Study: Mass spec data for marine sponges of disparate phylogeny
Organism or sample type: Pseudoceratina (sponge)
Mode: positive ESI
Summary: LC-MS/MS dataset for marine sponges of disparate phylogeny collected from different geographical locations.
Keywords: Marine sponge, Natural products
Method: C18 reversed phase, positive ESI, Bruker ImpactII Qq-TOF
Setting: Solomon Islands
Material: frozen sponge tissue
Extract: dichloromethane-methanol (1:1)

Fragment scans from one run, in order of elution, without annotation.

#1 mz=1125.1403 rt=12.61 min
Peak;m/e;RelativeIntensity
1;98.0708;0.29
2;110.0708;1.00
3;111.0739;0.09
4;125.0815;0.08
5;127.0972;0.84
6;137.0818;0.09
7;1121.1448;0.32
8;1122.1411;0.63
9;1123.1438;0.32
10;1125.1434;0.09

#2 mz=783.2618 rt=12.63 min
Peak;m/e;RelativeIntensity
1;110.0707;1.00
2;111.0737;0.05
3;153.0766;0.19
4;322.3095;0.90
5;323.3136;0.15
6;459.9620;0.12
7;461.9584;0.22
8;463.9576;0.09
9;781.2631;0.28
10;783.2628;0.62

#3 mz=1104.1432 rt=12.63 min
Peak;m/e;RelativeIntensity
1;98.0709;0.27
2;110.0707;1.00
3;112.0861;0.09
4;125.0816;0.08
5;127.0972;0.78
6;137.0816;0.09
7;374.9342;0.06
8;376.9324;0.05
9;769.2490;0.07
10;1104.1439;0.14

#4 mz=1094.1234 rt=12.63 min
Peak;m/e;RelativeIntensity
1;95.0600;0.22
2;98.0708;0.08
3;110.0706;0.34
4;112.0865;1.00
5;127.0972;0.29
6;376.9316;0.08
7;516.0076;0.06
8;1091.1348;0.08
9;1092.1304;0.12
10;1094.1268;0.14

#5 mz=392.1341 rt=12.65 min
Peak;m/e;RelativeIntensity
1;110.0705;1.00
2;111.0746;0.05
3;259.0121;0.07
4;260.0122;0.10
5;261.0095;0.07
6;322.3089;0.04
7;392.1344;0.46

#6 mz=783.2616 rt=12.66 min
Peak;m/e;RelativeIntensity
1;110.0707;1.00
2;111.0739;0.06
3;153.0766;0.15
4;322.3101;0.90
5;323.3132;0.19
6;459.9617;0.12
7;461.9595;0.20
8;463.9576;0.09
9;781.2654;0.26
10;783.2627;0.55

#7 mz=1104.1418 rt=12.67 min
Peak;m/e;RelativeIntensity
1;98.0708;0.24
2;110.0706;1.00
3;112.0863;0.06
4;125.0817;0.09
5;127.0972;0.87
6;137.0818;0.10
7;374.9338;0.06
8;376.9315;0.06
9;769.2475;0.05
10;1104.1445;0.12

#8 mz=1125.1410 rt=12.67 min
Peak;m/e;RelativeIntensity
1;98.0708;0.27
2;110.0707;1.00
3;111.0734;0.08
4;125.0818;0.08
5;127.0972;0.70
6;137.0814;0.08
7;1121.1450;0.33
8;1122.1409;0.64
9;1123.1431;0.31
10;1125.1445;0.09

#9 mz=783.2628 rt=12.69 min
Peak;m/e;RelativeIntensity
1;110.0708;1.00
2;127.0978;0.06
3;153.0767;0.16
4;322.3097;0.89
5;323.3130;0.21
6;459.9604;0.11
7;461.9583;0.25
8;463.9576;0.11
9;781.2653;0.26
10;783.2629;0.62

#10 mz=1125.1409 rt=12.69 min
Peak;m/e;RelativeIntensity
1;98.0707;0.30
2;110.0707;1.00
3;111.0732;0.08
4;125.0813;0.07
5;127.0973;0.74
6;137.0815;0.08
7;1121.1445;0.31
8;1122.1407;0.59
9;1123.1428;0.31
10;1125.1422;0.08

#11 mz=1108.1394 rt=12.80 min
Peak;m/e;RelativeIntensity
1;98.0707;0.27
2;110.0707;1.00
3;111.0736;0.06
4;125.0816;0.08
5;127.0971;0.78
6;137.0814;0.09
7;376.9308;0.06
8;769.2479;0.07
9;1106.1429;0.32
10;1108.1409;0.50

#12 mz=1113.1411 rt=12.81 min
Peak;m/e;RelativeIntensity
1;98.0708;0.30
2;110.0709;1.00
3;111.0737;0.08
4;125.0816;0.07
5;127.0974;0.78
6;137.0814;0.09
7;1109.1453;0.32
8;1110.1409;0.61
9;1111.1436;0.30
10;1113.1426;0.08

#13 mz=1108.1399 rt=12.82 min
Peak;m/e;RelativeIntensity
1;98.0708;0.27
2;110.0707;1.00
3;111.0736;0.05
4;125.0817;0.08
5;127.0972;0.77
6;137.0816;0.09
7;376.9312;0.07
8;769.2477;0.08
9;1106.1445;0.31
10;1108.1425;0.50

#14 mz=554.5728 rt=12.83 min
Peak;m/e;RelativeIntensity
1;98.0708;0.27
2;110.0707;1.00
3;127.0970;0.32
4;240.9727;0.12
5;242.9711;0.09
6;292.8806;0.44
7;294.8783;0.80
8;295.8816;0.08
9;296.8766;0.36
10;554.5740;0.44

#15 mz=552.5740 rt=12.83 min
Peak;m/e;RelativeIntensity
1;98.0709;0.24
2;110.0709;1.00
3;127.0974;0.34
4;240.9727;0.11
5;242.9705;0.08
6;292.8801;0.44
7;294.8784;0.75
8;296.8771;0.26
9;533.2794;0.08
10;552.5760;0.08

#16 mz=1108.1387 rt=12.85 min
Peak;m/e;RelativeIntensity
1;98.0708;0.28
2;110.0708;1.00
3;125.0817;0.08
4;127.0973;0.75
5;137.0816;0.09
6;376.9314;0.06
7;769.2480;0.07
8;1104.1462;0.05
9;1106.1436;0.30
10;1108.1420;0.45

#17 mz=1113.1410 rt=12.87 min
Peak;m/e;RelativeIntensity
1;98.0707;0.28
2;110.0709;1.00
3;111.0739;0.10
4;127.0972;0.74
5;137.0812;0.08
6;378.9296;0.06
7;1109.1440;0.25
8;1110.1400;0.53
9;1111.1428;0.27
10;1113.1416;0.07

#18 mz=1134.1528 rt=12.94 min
Peak;m/e;RelativeIntensity
1;98.0712;0.28
2;110.0709;1.00
3;125.0822;0.12
4;127.0973;0.82
5;128.1000;0.07
6;137.0819;0.08
7;376.9312;0.08
8;795.2646;0.07
9;1132.1602;0.29
10;1134.1591;0.45

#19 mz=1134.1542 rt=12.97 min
Peak;m/e;RelativeIntensity
1;98.0709;0.26
2;110.0707;1.00
3;111.0736;0.06
4;125.0817;0.08
5;127.0973;0.76
6;137.0815;0.09
7;376.9317;0.06
8;795.2637;0.08
9;1132.1608;0.33
10;1134.1589;0.50

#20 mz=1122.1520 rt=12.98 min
Peak;m/e;RelativeIntensity
1;95.0602;0.10
2;98.0710;0.25
3;110.0710;1.00
4;112.0866;0.41
5;127.0973;0.91
6;137.0818;0.11
7;376.9319;0.10
8;1119.1545;0.09
9;1120.1566;0.35
10;1122.1578;0.57

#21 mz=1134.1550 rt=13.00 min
Peak;m/e;RelativeIntensity
1;98.0708;0.31
2;110.0707;1.00
3;125.0815;0.10
4;127.0972;0.81
5;137.0817;0.09
6;376.9314;0.07
7;795.2627;0.09
8;1130.1600;0.06
9;1132.1582;0.41
10;1134.1569;0.64

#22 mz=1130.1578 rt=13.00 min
Peak;m/e;RelativeIntensity
1;98.0707;0.26
2;110.0706;1.00
3;125.0814;0.09
4;127.0971;0.78
5;137.0813;0.09
6;374.9328;0.05
7;376.9315;0.07
8;793.2651;0.06
9;795.2626;0.08
10;1130.1604;0.18

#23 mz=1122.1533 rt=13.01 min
Peak;m/e;RelativeIntensity
1;95.0598;0.10
2;98.0707;0.26
3;110.0706;1.00
4;112.0863;0.38
5;125.0816;0.09
6;127.0970;0.88
7;141.1126;0.11
8;1119.1487;0.09
9;1120.1545;0.36
10;1122.1559;0.51

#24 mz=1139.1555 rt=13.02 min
Peak;m/e;RelativeIntensity
1;98.0707;0.26
2;110.0706;1.00
3;111.0733;0.08
4;125.0818;0.08
5;127.0971;0.76
6;137.0813;0.08
7;1135.1593;0.38
8;1136.1554;0.73
9;1137.1580;0.38
10;1139.1582;0.09

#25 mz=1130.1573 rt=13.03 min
Peak;m/e;RelativeIntensity
1;98.0707;0.24
2;110.0706;1.00
3;125.0817;0.08
4;127.0971;0.79
5;137.0815;0.08
6;374.9333;0.05
7;376.9317;0.06
8;793.2646;0.05
9;795.2628;0.07
10;1130.1605;0.17

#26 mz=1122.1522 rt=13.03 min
Peak;m/e;RelativeIntensity
1;98.0706;0.30
2;110.0708;1.00
3;112.0865;0.29
4;125.0818;0.11
5;127.0971;0.81
6;137.0816;0.11
7;376.9312;0.09
8;1119.1519;0.09
9;1120.1550;0.31
10;1122.1565;0.49

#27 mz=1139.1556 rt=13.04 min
Peak;m/e;RelativeIntensity
1;98.0707;0.28
2;110.0707;1.00
3;111.0732;0.09
4;125.0819;0.08
5;127.0971;0.79
6;137.0816;0.09
7;1135.1597;0.38
8;1136.1558;0.71
9;1137.1576;0.37
10;1139.1575;0.10

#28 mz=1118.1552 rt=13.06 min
Peak;m/e;RelativeIntensity
1;98.0707;0.25
2;110.0707;1.00
3;112.0864;0.12
4;125.0815;0.08
5;127.0972;0.77
6;137.0816;0.09
7;376.9318;0.08
8;781.2643;0.06
9;783.2650;0.06
10;1118.1602;0.18

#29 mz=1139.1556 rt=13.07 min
Peak;m/e;RelativeIntensity
1;98.0708;0.27
2;110.0707;1.00
3;111.0739;0.09
4;125.0815;0.09
5;127.0973;0.75
6;137.0818;0.07
7;1135.1610;0.33
8;1136.1567;0.66
9;1137.1588;0.33
10;1139.1562;0.09

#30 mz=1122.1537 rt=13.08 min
Peak;m/e;RelativeIntensity
1;98.0708;0.28
2;110.0706;1.00
3;125.0817;0.09
4;127.0971;0.82
5;137.0816;0.09
6;376.9311;0.07
7;783.2620;0.09
8;1118.1603;0.06
9;1120.1588;0.36
10;1122.1571;0.58

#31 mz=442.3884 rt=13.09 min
Peak;m/e;RelativeIntensity
1;85.0280;0.53
2;442.3890;1.00

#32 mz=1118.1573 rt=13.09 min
Peak;m/e;RelativeIntensity
1;98.0708;0.27
2;110.0707;1.00
3;112.0864;0.07
4;125.0819;0.09
5;127.0971;0.88
6;137.0817;0.09
7;376.9312;0.07
8;781.2642;0.06
9;783.2634;0.08
10;1118.1609;0.19

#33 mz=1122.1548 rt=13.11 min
Peak;m/e;RelativeIntensity
1;98.0706;0.27
2;110.0705;1.00
3;125.0813;0.09
4;127.0969;0.81
5;137.0813;0.09
6;376.9306;0.07
7;783.2614;0.08
8;1118.1598;0.06
9;1120.1577;0.38
10;1122.1560;0.60

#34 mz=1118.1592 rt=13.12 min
Peak;m/e;RelativeIntensity
1;98.0706;0.27
2;110.0705;1.00
3;125.0812;0.09
4;127.0969;0.86
5;137.0813;0.10
6;374.9333;0.05
7;376.9309;0.06
8;781.2637;0.07
9;783.2629;0.08
10;1118.1582;0.19

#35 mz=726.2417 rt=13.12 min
Peak;m/e;RelativeIntensity
1;98.0707;0.30
2;110.0705;1.00
3;111.0736;0.05
4;127.0971;0.51
5;137.0809;0.08
6;307.9100;0.07
7;461.9947;0.07
8;724.2430;0.20
9;726.2398;0.39

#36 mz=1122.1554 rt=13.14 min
Peak;m/e;RelativeIntensity
1;98.0709;0.27
2;110.0707;1.00
3;125.0816;0.09
4;127.0972;0.82
5;137.0816;0.10
6;376.9318;0.06
7;783.2639;0.08
8;1118.1608;0.06
9;1120.1589;0.36
10;1122.1575;0.60

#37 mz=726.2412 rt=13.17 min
Peak;m/e;RelativeIntensity
1;98.0710;0.31
2;110.0708;1.00
3;127.0972;0.50
4;137.0817;0.08
5;305.9105;0.04
6;307.9106;0.07
7;461.9962;0.07
8;724.2438;0.16
9;726.2414;0.29

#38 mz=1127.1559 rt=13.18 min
Peak;m/e;RelativeIntensity
1;98.0709;0.25
2;110.0708;1.00
3;111.0736;0.08
4;125.0819;0.09
5;127.0973;0.77
6;137.0820;0.08
7;1123.1625;0.29
8;1124.1582;0.56
9;1125.1602;0.30
10;1127.1593;0.09

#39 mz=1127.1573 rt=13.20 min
Peak;m/e;RelativeIntensity
1;98.0706;0.22
2;110.0706;1.00
3;125.0815;0.08
4;127.0971;0.75
5;137.0813;0.09
6;376.9303;0.06
7;1123.1591;0.33
8;1124.1553;0.62
9;1125.1573;0.30
10;1127.1554;0.08

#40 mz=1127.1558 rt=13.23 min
Peak;m/e;RelativeIntensity
1;98.0706;0.27
2;110.0704;1.00
3;111.0731;0.07
4;125.0814;0.08
5;127.0969;0.70
6;137.0814;0.09
7;1123.1594;0.31
8;1124.1552;0.54
9;1125.1580;0.28
10;1127.1554;0.08

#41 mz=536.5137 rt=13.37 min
Peak;m/e;RelativeIntensity
1;112.0749;0.07
2;224.2003;1.00
3;225.2043;0.13
4;282.2787;0.22
5;283.2813;0.05
6;296.2940;0.09
7;536.5151;0.80

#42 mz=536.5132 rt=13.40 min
Peak;m/e;RelativeIntensity
1;112.0755;0.05
2;168.0773;0.10
3;224.2003;0.95
4;225.2035;0.13
5;238.2159;0.05
6;282.2795;0.35
7;283.2818;0.08
8;296.2944;0.12
9;536.5145;1.00

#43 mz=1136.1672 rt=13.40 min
Peak;m/e;RelativeIntensity
1;98.0708;0.24
2;110.0707;1.00
3;124.0862;0.07
4;127.0974;0.77
5;137.0815;0.09
6;141.1128;0.08
7;376.9314;0.07
8;1132.1663;0.08
9;1134.1715;0.32
10;1136.1718;0.48

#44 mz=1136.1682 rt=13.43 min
Peak;m/e;RelativeIntensity
1;98.0706;0.27
2;110.0706;1.00
3;125.0817;0.11
4;127.0969;0.81
5;128.0999;0.06
6;137.0814;0.11
7;141.1127;0.07
8;1132.1726;0.06
9;1134.1693;0.34
10;1136.1698;0.49

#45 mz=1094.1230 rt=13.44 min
Peak;m/e;RelativeIntensity
1;98.0705;0.26
2;110.0707;1.00
3;127.0972;0.75
4;137.0815;0.09
5;376.9312;0.05
6;422.9368;0.05
7;729.2548;0.05
8;1090.1333;0.07
9;1092.1277;0.24
10;1094.1256;0.41

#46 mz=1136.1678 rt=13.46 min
Peak;m/e;RelativeIntensity
1;98.0709;0.24
2;110.0705;1.00
3;111.0735;0.07
4;125.0807;0.06
5;127.0972;0.87
6;137.0814;0.10
7;141.1127;0.07
8;1132.1697;0.08
9;1134.1698;0.32
10;1136.1738;0.55

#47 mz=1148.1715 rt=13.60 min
Peak;m/e;RelativeIntensity
1;98.0708;0.22
2;110.0708;1.00
3;111.0735;0.05
4;125.0818;0.07
5;127.0974;0.82
6;137.0815;0.11
7;376.9311;0.06
8;809.2798;0.07
9;1146.1761;0.28
10;1148.1748;0.44

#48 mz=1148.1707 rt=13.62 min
Peak;m/e;RelativeIntensity
1;98.0707;0.26
2;110.0706;1.00
3;125.0814;0.11
4;127.0970;0.81
5;128.0994;0.05
6;137.0812;0.10
7;376.9315;0.06
8;809.2781;0.06
9;1146.1742;0.25
10;1148.1722;0.43

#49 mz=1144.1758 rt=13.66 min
Peak;m/e;RelativeIntensity
1;98.0705;0.29
2;110.0707;1.00
3;111.0741;0.04
4;125.0813;0.11
5;127.0970;0.87
6;137.0813;0.12
7;376.9304;0.08
8;809.2774;0.06
9;1140.1709;0.05
10;1144.1770;0.12

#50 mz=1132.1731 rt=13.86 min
Peak;m/e;RelativeIntensity
1;98.0709;0.27
2;110.0708;1.00
3;111.0739;0.05
4;125.0811;0.09
5;127.0972;0.87
6;137.0819;0.10
7;374.9341;0.06
8;376.9309;0.06
9;797.2806;0.07
10;1132.1775;0.14

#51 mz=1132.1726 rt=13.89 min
Peak;m/e;RelativeIntensity
1;98.0710;0.28
2;110.0708;1.00
3;125.0816;0.12
4;127.0972;0.91
5;137.0821;0.11
6;374.9342;0.06
7;376.9315;0.08
8;797.2795;0.06
9;1132.1793;0.15

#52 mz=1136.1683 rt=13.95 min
Peak;m/e;RelativeIntensity
1;98.0704;0.24
2;110.0706;1.00
3;111.0736;0.06
4;125.0814;0.12
5;127.0971;0.74
6;137.0819;0.09
7;374.9328;0.05
8;376.9312;0.06
9;1134.1742;0.25
10;1136.1719;0.38

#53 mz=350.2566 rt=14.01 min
Peak;m/e;RelativeIntensity
1;239.2360;0.43
2;313.2724;0.85
3;350.2571;1.00

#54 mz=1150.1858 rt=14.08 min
Peak;m/e;RelativeIntensity
1;98.0706;0.27
2;110.0705;1.00
3;125.0816;0.10
4;127.0970;0.83
5;137.0812;0.09
6;376.9307;0.07
7;811.2941;0.07
8;1146.1907;0.05
9;1148.1887;0.36
10;1150.1882;0.59

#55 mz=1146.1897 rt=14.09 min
Peak;m/e;RelativeIntensity
1;98.0707;0.24
2;110.0706;1.00
3;125.0813;0.11
4;127.0970;0.91
5;137.0812;0.09
6;374.9323;0.05
7;376.9313;0.06
8;809.2955;0.06
9;811.2925;0.08
10;1146.1917;0.17

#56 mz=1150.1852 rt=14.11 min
Peak;m/e;RelativeIntensity
1;98.0708;0.26
2;110.0708;1.00
3;111.0736;0.06
4;125.0817;0.10
5;127.0973;0.83
6;137.0816;0.09
7;376.9318;0.06
8;811.2953;0.08
9;1148.1912;0.37
10;1150.1897;0.59

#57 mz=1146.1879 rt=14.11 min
Peak;m/e;RelativeIntensity
1;98.0709;0.24
2;110.0708;1.00
3;125.0817;0.12
4;127.0973;0.94
5;137.0817;0.08
6;374.9336;0.06
7;376.9320;0.06
8;809.2959;0.06
9;811.2965;0.08
10;1146.1932;0.20

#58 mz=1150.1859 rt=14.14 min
Peak;m/e;RelativeIntensity
1;98.0707;0.26
2;110.0707;1.00
3;125.0816;0.10
4;127.0971;0.84
5;137.0815;0.09
6;376.9307;0.07
7;811.2946;0.06
8;1146.1931;0.06
9;1148.1912;0.40
10;1150.1893;0.67

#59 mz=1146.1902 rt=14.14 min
Peak;m/e;RelativeIntensity
1;98.0708;0.23
2;110.0706;1.00
3;125.0816;0.08
4;127.0971;0.86
5;137.0816;0.08
6;374.9340;0.05
7;376.9321;0.07
8;809.2977;0.05
9;811.2953;0.07
10;1146.1923;0.15

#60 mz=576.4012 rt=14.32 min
Peak;m/e;RelativeIntensity
1;110.0703;0.22
2;129.0543;0.20
3;156.0415;0.12
4;224.2007;0.97
5;225.2036;0.13
6;294.8793;0.21
7;329.3211;0.11
8;421.3675;1.00
9;422.3717;0.25
10;576.4034;0.63

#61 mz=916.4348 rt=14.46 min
Peak;m/e;RelativeIntensity
1;210.1848;0.05
2;212.1999;1.00
3;213.2030;0.12
4;282.2780;0.26
5;283.2827;0.05
6;635.1616;0.05
7;914.4344;0.13
8;916.4351;0.24

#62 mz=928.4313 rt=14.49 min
Peak;m/e;RelativeIntensity
1;224.2003;1.00
2;225.2042;0.14
3;282.2784;0.21
4;338.2813;0.04
5;647.1663;0.05
6;926.4371;0.13
7;928.4366;0.25

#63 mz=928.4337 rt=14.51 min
Peak;m/e;RelativeIntensity
1;224.2005;1.00
2;225.2041;0.16
3;282.2790;0.23
4;283.2822;0.05
5;338.2802;0.05
6;647.1633;0.06
7;926.4388;0.13
8;928.4383;0.27

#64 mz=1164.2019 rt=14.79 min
Peak;m/e;RelativeIntensity
1;98.0706;0.25
2;110.0706;1.00
3;111.0739;0.06
4;125.0815;0.09
5;127.0972;0.79
6;137.0819;0.07
7;376.9310;0.06
8;825.3093;0.05
9;1162.2050;0.26
10;1164.2036;0.40

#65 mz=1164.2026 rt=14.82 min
Peak;m/e;RelativeIntensity
1;98.0709;0.30
2;109.0628;0.06
3;110.0707;1.00
4;111.0734;0.06
5;125.0818;0.12
6;127.0974;0.98
7;137.0820;0.09
8;376.9323;0.05
9;1162.2075;0.32
10;1164.2064;0.56

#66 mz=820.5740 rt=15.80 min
Peak;m/e;RelativeIntensity
1;184.0726;1.00
2;185.0756;0.04
3;820.5757;0.39

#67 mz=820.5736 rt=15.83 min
Peak;m/e;RelativeIntensity
1;184.0728;1.00
2;820.5750;0.22

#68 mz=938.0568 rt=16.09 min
Peak;m/e;RelativeIntensity
1;282.2789;1.00
2;283.2828;0.11
3;376.9494;0.39
4;378.9477;0.40
5;405.9581;0.10
6;601.1639;0.45
7;602.1674;0.12
8;603.1619;0.53
9;628.1758;0.13
10;630.1730;0.17

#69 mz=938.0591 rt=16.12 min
Peak;m/e;RelativeIntensity
1;282.2789;1.00
2;283.2822;0.14
3;376.9495;0.37
4;378.9476;0.41
5;405.9590;0.11
6;601.1642;0.44
7;602.1661;0.11
8;603.1615;0.58
9;628.1747;0.13
10;630.1732;0.17

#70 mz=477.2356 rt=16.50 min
Peak;m/e;RelativeIntensity
1;95.0844;0.10
2;98.0709;0.25
3;110.0705;1.00
4;127.0972;0.20
5;178.1580;0.09
6;282.2779;0.32
7;350.9517;0.08
8;365.1290;0.11
9;366.1284;0.07
10;477.2365;0.85

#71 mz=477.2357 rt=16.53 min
Peak;m/e;RelativeIntensity
1;98.0704;0.18
2;110.0709;1.00
3;111.0742;0.06
4;127.0971;0.25
5;178.1592;0.07
6;282.2786;0.26
7;350.9527;0.08
8;365.1290;0.11
9;366.1287;0.06
10;477.2361;0.85

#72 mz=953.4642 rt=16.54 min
Peak;m/e;RelativeIntensity
1;98.0708;0.23
2;110.0709;1.00
3;127.0972;0.80
4;282.2789;0.49
5;296.2943;0.45
6;378.9466;0.22
7;615.1780;0.24
8;617.1780;0.37
9;951.4696;0.43
10;953.4678;0.93

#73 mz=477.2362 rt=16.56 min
Peak;m/e;RelativeIntensity
1;95.0847;0.07
2;98.0707;0.17
3;110.0709;0.74
4;127.0976;0.21
5;178.1588;0.05
6;282.2790;0.24
7;350.9512;0.06
8;365.1305;0.10
9;366.1286;0.07
10;477.2375;1.00

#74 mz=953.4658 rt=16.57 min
Peak;m/e;RelativeIntensity
1;98.0706;0.24
2;110.0709;1.00
3;127.0975;0.78
4;282.2787;0.47
5;296.2940;0.31
6;378.9468;0.22
7;555.1876;0.17
8;617.1778;0.29
9;951.4696;0.44
10;953.4677;0.91

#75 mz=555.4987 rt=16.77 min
Peak;m/e;RelativeIntensity
1;85.0282;0.06
2;98.0707;0.08
3;110.0709;1.00
4;111.0732;0.09
5;127.0981;0.07
6;552.4979;0.12
7;553.5020;0.06
8;555.4991;0.64

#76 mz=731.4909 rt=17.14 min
Peak;m/e;RelativeIntensity
1;184.0725;1.00
2;185.0754;0.05
3;244.0331;0.07
4;246.0307;0.08
5;301.0903;0.10
6;303.0895;0.10
7;486.4662;0.51
8;487.4705;0.18
9;729.4936;0.37
10;731.4919;0.42

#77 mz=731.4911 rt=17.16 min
Peak;m/e;RelativeIntensity
1;184.0729;1.00
2;185.0767;0.05
3;244.0322;0.07
4;246.0308;0.07
5;301.0905;0.09
6;303.0894;0.09
7;486.4666;0.39
8;487.4705;0.14
9;729.4938;0.30
10;731.4928;0.36

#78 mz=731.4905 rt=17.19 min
Peak;m/e;RelativeIntensity
1;168.0779;0.04
2;184.0729;1.00
3;244.0332;0.07
4;246.0312;0.08
5;301.0911;0.09
6;303.0882;0.08
7;486.4669;0.39
8;487.4705;0.14
9;729.4938;0.33
10;731.4926;0.34

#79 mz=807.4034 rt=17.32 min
Peak;m/e;RelativeIntensity
1;184.0725;1.00
2;807.4034;0.08

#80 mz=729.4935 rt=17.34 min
Peak;m/e;RelativeIntensity
1;168.0780;0.05
2;184.0726;1.00
3;244.0323;0.08
4;246.0313;0.06
5;301.0906;0.13
6;303.0880;0.11
7;486.4662;0.48
8;487.4709;0.13
9;729.4930;0.39

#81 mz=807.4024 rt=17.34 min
Peak;m/e;RelativeIntensity
1;184.0726;1.00
2;807.4034;0.06

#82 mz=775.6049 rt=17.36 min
Peak;m/e;RelativeIntensity
1;126.0545;0.06
2;138.0544;0.12
3;168.0655;0.06
4;184.0727;1.00
5;185.0761;0.06
6;186.0759;0.08
7;204.0861;0.31
8;572.5244;0.05

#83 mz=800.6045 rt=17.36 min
Peak;m/e;RelativeIntensity
1;86.0962;0.04
2;104.1066;0.50
3;132.1013;0.18
4;184.0728;1.00
5;185.0757;0.06
6;797.6176;0.06
7;798.5968;0.05
8;800.6041;0.66

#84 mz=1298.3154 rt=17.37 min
Peak;m/e;RelativeIntensity
1;98.0706;0.18
2;110.0707;0.73
3;125.0815;0.12
4;127.0973;0.75
5;137.0817;0.07
6;959.4226;0.04
7;1294.3158;0.09
8;1295.3242;0.08
9;1296.3173;0.58
10;1298.3156;1.00

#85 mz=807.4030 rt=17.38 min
Peak;m/e;RelativeIntensity
1;184.0727;1.00
2;807.4043;0.06

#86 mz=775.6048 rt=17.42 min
Peak;m/e;RelativeIntensity
1;126.0544;0.11
2;138.0544;0.19
3;144.0647;0.05
4;168.0651;0.10
5;184.0726;1.00
6;185.0759;0.06
7;186.0755;0.12
8;204.0860;0.57
9;205.0895;0.05
10;572.5242;0.10

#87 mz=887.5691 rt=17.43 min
Peak;m/e;RelativeIntensity
1;184.0729;1.00
2;591.2620;0.18
3;592.2659;0.10
4;609.2700;0.10
5;887.5687;0.16

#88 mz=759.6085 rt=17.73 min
Peak;m/e;RelativeIntensity
1;126.0544;0.06
2;138.0542;0.12
3;168.0650;0.07
4;184.0725;1.00
5;185.0757;0.04
6;186.0754;0.07
7;204.0856;0.33
8;556.5287;0.11

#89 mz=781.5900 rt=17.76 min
Peak;m/e;RelativeIntensity
1;86.0965;0.05
2;146.9810;0.13
3;168.0777;0.08
4;184.0726;1.00
5;185.0761;0.12
6;186.0777;0.05
7;777.6197;0.05
8;778.6243;0.08
9;781.5914;0.66

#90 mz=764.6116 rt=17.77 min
Peak;m/e;RelativeIntensity
1;138.0544;0.06
2;184.0726;1.00
3;185.0757;0.06
4;204.0861;0.11
5;762.6014;0.13

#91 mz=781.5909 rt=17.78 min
Peak;m/e;RelativeIntensity
1;86.0962;0.06
2;146.9812;0.08
3;168.0780;0.07
4;184.0730;1.00
5;185.0763;0.12
6;186.0764;0.05
7;777.6209;0.04
8;778.6210;0.08
9;781.5917;0.77

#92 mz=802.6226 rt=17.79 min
Peak;m/e;RelativeIntensity
1;104.1066;0.27
2;132.1017;0.09
3;184.0727;1.00
4;185.0754;0.06
5;800.6166;0.07
6;802.6206;0.32

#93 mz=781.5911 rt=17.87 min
Peak;m/e;RelativeIntensity
1;86.0971;0.06
2;104.1061;0.04
3;146.9814;0.16
4;168.0788;0.07
5;184.0730;1.00
6;185.0770;0.08
7;186.0772;0.04
8;777.6163;0.05
9;778.6238;0.09
10;781.5919;0.29

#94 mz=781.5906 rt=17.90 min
Peak;m/e;RelativeIntensity
1;86.0965;0.07
2;146.9818;0.18
3;168.0779;0.06
4;184.0731;1.00
5;185.0759;0.13
6;777.6212;0.07
7;778.6257;0.09
8;781.5915;0.22

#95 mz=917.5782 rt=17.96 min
Peak;m/e;RelativeIntensity
1;551.2661;0.71
2;552.2708;0.51
3;553.2750;0.14
4;565.2452;0.10
5;579.2609;0.27
6;580.2651;0.12
7;607.2567;0.16
8;639.2821;0.31
9;640.2862;0.13
10;917.5800;1.00

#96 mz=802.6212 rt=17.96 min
Peak;m/e;RelativeIntensity
1;104.1067;0.30
2;132.1015;0.11
3;184.0729;1.00
4;185.0758;0.06
5;800.6171;0.08
6;802.6218;0.38

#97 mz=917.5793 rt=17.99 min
Peak;m/e;RelativeIntensity
1;551.2661;0.84
2;552.2714;0.57
3;553.2758;0.17
4;565.2454;0.11
5;579.2603;0.32
6;580.2659;0.14
7;607.2558;0.20
8;639.2825;0.38
9;640.2854;0.16
10;917.5803;1.00

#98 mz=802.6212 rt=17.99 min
Peak;m/e;RelativeIntensity
1;104.1071;0.20
2;132.1017;0.07
3;184.0730;1.00
4;185.0771;0.06
5;800.6185;0.09
6;802.6231;0.27

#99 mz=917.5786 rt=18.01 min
Peak;m/e;RelativeIntensity
1;551.2650;0.84
2;552.2703;0.64
3;553.2749;0.14
4;565.2446;0.12
5;579.2607;0.31
6;580.2652;0.17
7;607.2533;0.20
8;639.2811;0.41
9;640.2823;0.16
10;917.5793;1.00

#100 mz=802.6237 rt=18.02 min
Peak;m/e;RelativeIntensity
1;104.1064;0.15
2;132.1018;0.06
3;184.0725;1.00
4;185.0759;0.07
5;800.6198;0.10
6;802.6226;0.23
